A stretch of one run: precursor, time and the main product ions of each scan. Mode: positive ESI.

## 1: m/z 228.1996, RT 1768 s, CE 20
81.0711 -- 49
83.0865 -- 48
95.0864 -- 100
109.1023 -- 57

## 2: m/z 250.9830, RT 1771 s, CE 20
196.9643 -- 49
223.9756 -- 100
241.9876 -- 78

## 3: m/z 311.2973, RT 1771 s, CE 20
91.0547 -- 100

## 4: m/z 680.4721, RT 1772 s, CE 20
607.3924 -- 21
663.4576 -- 100
664.4613 -- 49
665.4633 -- 19

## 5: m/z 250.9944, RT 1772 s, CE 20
196.9651 -- 44
223.9758 -- 87
241.9886 -- 100

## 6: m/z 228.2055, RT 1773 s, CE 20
69.0703 -- 55
81.0705 -- 63
95.0863 -- 100
109.1015 -- 56

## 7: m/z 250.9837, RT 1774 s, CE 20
196.9651 -- 29
223.9755 -- 100
241.9883 -- 80

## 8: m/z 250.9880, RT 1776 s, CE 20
196.9648 -- 56
223.9766 -- 100
241.9877 -- 81
250.9866 -- 52

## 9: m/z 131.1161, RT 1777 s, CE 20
73.0652 -- 100

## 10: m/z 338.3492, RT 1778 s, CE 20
90.0556 -- 100

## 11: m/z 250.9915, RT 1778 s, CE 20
196.9651 -- 51
223.9765 -- 100
241.9874 -- 98

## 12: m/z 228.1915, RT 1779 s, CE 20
81.0710 -- 74
95.0865 -- 100

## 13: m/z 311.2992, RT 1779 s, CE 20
91.0549 -- 100
149.0210 -- 64

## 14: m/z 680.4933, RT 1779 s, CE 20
607.3953 -- 32
663.4593 -- 100
664.4623 -- 48

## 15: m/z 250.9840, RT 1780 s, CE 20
196.9659 -- 41
223.9771 -- 100
241.9869 -- 93
250.9869 -- 61

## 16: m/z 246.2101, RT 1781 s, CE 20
246.2056 -- 100

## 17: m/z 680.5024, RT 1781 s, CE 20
607.3960 -- 15
663.4566 -- 100
664.4614 -- 39
665.4588 -- 14

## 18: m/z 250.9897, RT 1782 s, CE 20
196.9655 -- 79
223.9761 -- 100
241.9857 -- 89
250.9874 -- 61

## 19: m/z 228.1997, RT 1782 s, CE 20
67.0547 -- 56
81.0705 -- 48
95.0864 -- 100
109.1014 -- 56

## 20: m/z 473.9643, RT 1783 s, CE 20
464.9569 -- 100

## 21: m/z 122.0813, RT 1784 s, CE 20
122.0969 -- 100

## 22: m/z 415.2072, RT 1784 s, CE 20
119.0855 -- 100

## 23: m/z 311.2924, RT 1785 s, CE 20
91.0548 -- 100

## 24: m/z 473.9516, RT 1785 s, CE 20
473.9616 -- 100

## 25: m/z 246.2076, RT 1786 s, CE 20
246.2043 -- 100

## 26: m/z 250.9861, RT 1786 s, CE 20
196.9647 -- 54
223.9764 -- 91
241.9869 -- 100
250.9874 -- 44

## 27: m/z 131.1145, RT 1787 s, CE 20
73.0651 -- 100

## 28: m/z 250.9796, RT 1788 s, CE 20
196.9650 -- 54
223.9761 -- 100
241.9875 -- 69

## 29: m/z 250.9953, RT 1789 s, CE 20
196.9659 -- 42
223.9768 -- 75
241.9876 -- 100

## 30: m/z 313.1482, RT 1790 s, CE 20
91.0551 -- 100
297.2813 -- 46

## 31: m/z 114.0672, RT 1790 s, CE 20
70.0656 -- 100

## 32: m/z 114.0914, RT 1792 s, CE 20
70.0665 -- 100

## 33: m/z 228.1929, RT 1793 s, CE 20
67.0545 -- 53
81.0704 -- 42
95.0864 -- 100
109.1018 -- 68

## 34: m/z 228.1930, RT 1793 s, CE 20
81.0698 -- 62
83.0856 -- 67
95.0866 -- 100

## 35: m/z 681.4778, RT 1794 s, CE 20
607.3947 -- 24
663.4578 -- 100
664.4611 -- 47
665.4609 -- 18

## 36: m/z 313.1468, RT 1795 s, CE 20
91.0550 -- 100
297.2817 -- 52

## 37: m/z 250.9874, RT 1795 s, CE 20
196.9640 -- 67
223.9774 -- 100
241.9873 -- 82
250.9888 -- 55

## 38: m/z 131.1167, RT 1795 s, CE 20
73.0650 -- 100
86.0975 -- 46
131.1165 -- 47

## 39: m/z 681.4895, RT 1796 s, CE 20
607.3907 -- 29
663.4574 -- 100
664.4560 -- 62
665.4683 -- 17

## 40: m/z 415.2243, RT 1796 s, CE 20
119.0851 -- 100

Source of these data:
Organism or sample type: Homo sapiens
Mass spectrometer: Bruker Impact II QqTOF
Preparation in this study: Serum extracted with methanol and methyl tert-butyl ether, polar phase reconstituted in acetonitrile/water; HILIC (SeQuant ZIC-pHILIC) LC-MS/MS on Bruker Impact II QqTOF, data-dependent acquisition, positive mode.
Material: serum
Method: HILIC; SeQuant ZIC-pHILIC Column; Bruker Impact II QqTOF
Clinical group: compensated NAFLD-related cirrhosis
Sample: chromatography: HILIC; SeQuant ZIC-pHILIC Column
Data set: Cirrhosis-related metabolomics study
Accession: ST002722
